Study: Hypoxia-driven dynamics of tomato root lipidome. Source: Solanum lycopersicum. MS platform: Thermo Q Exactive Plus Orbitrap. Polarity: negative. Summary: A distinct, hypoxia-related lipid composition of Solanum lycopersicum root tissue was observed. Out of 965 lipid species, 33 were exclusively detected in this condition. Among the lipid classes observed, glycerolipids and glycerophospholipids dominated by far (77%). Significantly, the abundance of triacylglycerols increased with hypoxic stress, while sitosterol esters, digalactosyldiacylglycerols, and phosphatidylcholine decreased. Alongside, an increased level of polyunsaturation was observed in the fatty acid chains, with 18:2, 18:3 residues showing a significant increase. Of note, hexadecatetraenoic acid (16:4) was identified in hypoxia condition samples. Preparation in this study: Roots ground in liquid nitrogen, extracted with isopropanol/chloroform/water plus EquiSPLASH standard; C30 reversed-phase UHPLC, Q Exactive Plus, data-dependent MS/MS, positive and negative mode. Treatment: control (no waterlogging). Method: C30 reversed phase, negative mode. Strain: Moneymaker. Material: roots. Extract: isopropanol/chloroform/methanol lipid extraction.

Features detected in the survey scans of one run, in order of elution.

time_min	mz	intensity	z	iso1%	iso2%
10.19	722.477	2.1e5	1	47	13
10.21	134.921	8.4e4	-	-	-
10.22	149.936	3.5e5	-	-	-
10.22	118.923	3.4e5	-	-	-
10.23	117.918	2.3e5	-	-	-
10.23	114.933	2.2e5	-	-	-
10.23	567.390	1.5e5	1	37	-
10.23	729.471	1.3e5	-	-	-
10.23	752.524	1.2e5	1	60	-
10.23	146.926	9.2e4	-	-	-
10.23	957.579	7.5e4	-	-	-
10.23	117.924	6.6e4	-	-	-
10.24	258.901	4.1e5	-	-	-
10.24	142.928	3.5e5	-	-	-
10.24	200.858	1.5e5	-	-	-
10.25	130.928	1.6e5	-	-	-
10.25	793.512	9.6e4	-	-	-
10.26	117.935	5.2e5	-	-	-
10.29	156.980	4.1e5	-	-	-
10.29	101.932	2.3e5	-	-	-
10.29	717.471	1.8e5	1	37	11
10.29	696.461	7.1e4	1	34	-
10.29	101.923	6.4e4	-	-	-
10.30	815.499	4.4e5	1	47	13
10.30	684.461	2.7e5	1	37	6
10.30	652.456	2.2e5	1	36	9
10.30	841.513	1.9e5	1	62	-
10.30	131.914	1.9e5	1	6	-
10.30	160.892	6.2e4	-	-	-
10.31	456.219	7.0e4	-	-	-
10.32	744.527	1.5e5	1	49	14
10.32	112.946	1.3e5	-	-	-
10.34	248.960	1.5e5	-	-	-
10.35	776.553	1.7e5	1	43	16
10.35	594.435	1.5e5	1	50	14
10.36	113.023	1.1e5	-	-	-
10.36	526.448	1.1e5	1	44	12
10.36	819.500	8.3e4	1	54	-
10.38	794.498	1.5e5	1	45	16
10.40	146.922	1.0e5	-	-	-
10.41	877.216	2.9e5	1	77	63
10.44	146.922	8.3e4	-	-	-
10.47	100.932	4.1e5	-	-	-
10.48	887.514	3.8e5	1	52	18
10.49	841.513	1.9e5	1	51	19
10.49	146.922	9.7e4	-	-	-
10.49	121.028	9.5e4	-	-	-
10.53	100.932	3.3e5	-	-	-
10.57	824.626	7.9e4	1	46	-
10.61	836.516	9.2e4	1	58	-
10.62	933.504	1.8e5	1	64	25
10.62	459.369	6.2e4	1	34	-
10.63	239.059	8.9e4	-	-	-
10.63	983.595	4.8e5	1	57	20
10.63	877.216	4.8e5	1	78	65
10.63	117.935	2.0e5	-	-	-
10.63	112.980	6.0e4	-	-	-
10.65	231.931	2.0e5	-	-	-
10.67	113.023	1.0e5	-	-	-
10.68	789.514	7.4e4	1	78	-
10.70	158.990	8.5e4	-	-	-
10.70	798.529	8.0e4	-	-	-
10.72	113.023	1.4e5	-	-	-
10.73	116.919	4.5e5	-	-	-
10.73	112.980	1.1e5	-	-	-
10.73	710.476	7.8e4	-	-	-
10.73	160.917	5.8e4	-	-	-
10.73	226.978	1.5e5	1	8	-
10.73	258.901	1.2e5	-	-	-
10.73	112.945	1.0e5	-	-	-
10.73	739.456	7.0e4	1	46	19
10.74	117.935	2.8e5	-	-	-
10.74	212.910	2.7e5	-	-	-
10.74	156.980	2.5e5	-	-	-
10.74	112.980	1.0e5	-	-	-
10.75	142.928	1.9e5	-	-	-
10.75	113.925	1.9e5	-	-	-
10.75	812.545	1.4e5	1	56	18
10.75	112.980	1.3e5	-	-	-
10.75	112.946	9.6e4	-	-	-
10.77	756.482	3.2e5	1	44	-
10.78	113.023	1.2e5	-	-	-
10.78	782.498	7.5e4	1	51	-
10.80	116.920	3.7e5	-	-	-
10.81	113.023	9.5e4	-	-	-
10.82	146.922	1.1e5	-	-	-
10.82	112.946	7.7e4	-	-	-
10.82	765.516	6.8e4	1	43	-
10.83	600.467	6.7e4	1	44	-
10.84	819.502	1.9e5	1	41	-
10.84	740.527	7.6e4	1	53	-
10.84	136.890	6.5e4	-	-	-
10.86	134.893	2.0e5	-	-	-
10.88	112.945	8.1e4	-	-	-
10.88	112.981	7.1e4	-	-	-
10.91	791.531	1.6e5	1	44	12
10.91	113.023	1.0e5	-	-	-
10.93	369.337	2.6e5	1	27	-
10.97	698.477	3.8e5	1	42	-
10.97	116.920	3.2e5	-	-	-
11.01	149.936	3.1e5	1	3	-
11.02	113.023	8.6e4	-	-	-
11.03	112.980	6.9e4	-	-	-
11.05	117.935	2.9e5	-	-	-
11.06	116.919	4.4e5	-	-	-
11.06	774.529	3.2e5	-	-	-
11.06	731.487	1.7e5	-	-	-
11.08	769.502	3.4e5	1	49	-
11.10	156.980	3.9e5	-	-	-
11.10	829.512	9.6e4	1	58	-
11.10	843.412	8.4e4	1	51	19
11.11	113.925	2.1e5	-	-	-
11.12	766.502	3.8e5	1	49	15
11.13	133.922	2.2e5	-	-	-
11.13	113.024	7.4e4	-	-	-
11.14	117.935	3.7e5	-	-	-
11.14	740.487	1.6e5	1	45	16
11.14	117.918	1.6e5	-	-	-
11.14	112.980	8.4e4	-	-	-
11.14	293.176	8.3e4	1	23	-
11.14	487.379	6.3e4	1	40	-
11.14	158.967	5.8e4	-	-	-
11.15	838.560	5.0e5	1	46	16
11.15	160.973	2.8e5	-	-	-
11.15	113.925	2.5e5	-	-	-
11.15	142.928	2.4e5	-	-	-
11.15	160.978	1.0e5	-	-	-
11.15	112.980	8.6e4	-	-	-
11.15	112.945	8.6e4	-	-	-
11.16	858.467	8.6e4	-	-	-
11.18	149.936	3.6e5	-	-	-
11.21	870.525	9.0e4	1	84	-
11.21	780.518	9.0e4	1	54	-
11.24	775.532	5.2e5	1	46	12
11.24	748.514	2.7e5	1	43	39
11.30	113.925	3.1e5	-	-	-
11.31	117.935	4.6e5	-	-	-
11.31	586.469	1.9e5	1	39	10
11.33	112.980	1.2e5	-	-	-
11.33	700.446	1.0e5	-	-	-
11.33	732.490	7.2e4	-	-	-
11.35	724.492	2.1e5	1	58	12
11.36	112.945	1.3e5	-	-	-
11.37	100.924	1.6e5	1	8	25
11.37	654.456	1.3e5	1	35	-
11.38	113.925	3.2e5	-	-	-
11.38	142.928	2.9e5	-	-	-
11.38	131.914	1.5e5	1	17	-
11.38	121.028	1.4e5	-	-	-
11.38	160.917	9.8e4	-	-	-
11.38	795.526	7.4e4	-	-	-
11.38	190.920	7.4e4	1	20	-
11.40	117.927	4.3e5	1	9	8
11.40	133.922	2.7e5	1	9	-
11.40	114.933	1.9e5	-	-	-
11.40	101.932	1.9e5	-	-	-
11.40	682.487	1.1e5	1	42	-
11.40	221.878	8.0e4	-	-	-
11.40	162.892	7.8e4	-	-	-
11.40	160.934	6.1e4	-	-	-
11.40	136.890	5.9e4	-	-	-
11.41	817.514	3.4e5	1	51	18
11.41	258.901	3.0e5	-	-	-
11.41	145.930	2.0e5	-	-	-
11.41	134.893	1.9e5	-	-	-
11.41	130.928	1.3e5	-	-	-
11.41	303.898	1.1e5	1	25	-
11.41	728.478	9.9e4	1	51	-
11.41	213.910	9.3e4	1	12	-
11.41	101.940	7.2e4	-	-	-
11.41	134.921	7.0e4	-	-	-
11.41	190.887	6.2e4	-	-	-
11.42	200.858	1.2e5	-	-	-
11.42	259.900	7.9e4	-	-	-
11.43	117.935	4.4e5	-	-	-
11.43	226.978	4.4e5	1	5	-
11.43	113.925	3.1e5	-	-	-
11.43	142.928	2.6e5	-	-	-
11.43	118.923	2.6e5	-	-	-
11.43	117.918	1.9e5	-	-	-
11.43	113.023	1.7e5	-	-	-
11.43	112.981	1.3e5	-	-	-
11.43	138.018	1.1e5	-	-	-
11.43	199.850	6.7e4	-	-	-
11.43	117.924	5.9e4	-	-	-
11.44	112.980	1.4e5	-	-	-
11.44	158.990	8.7e4	-	-	-
11.44	146.926	7.1e4	-	-	-
11.46	796.513	3.4e5	1	47	14
11.46	750.507	2.5e5	1	40	9
11.46	770.498	2.0e5	1	47	12
11.46	173.925	1.2e5	-	-	-
11.46	754.539	6.9e4	1	57	-
11.48	686.477	5.6e5	1	45	-
11.49	248.960	1.5e5	-	-	-
11.49	257.908	7.4e4	-	-	-
11.50	113.023	1.5e5	-	-	-
11.51	146.922	9.9e4	-	-	-
11.55	693.474	8.8e4	1	49	-
11.57	766.541	6.2e4	1	43	-
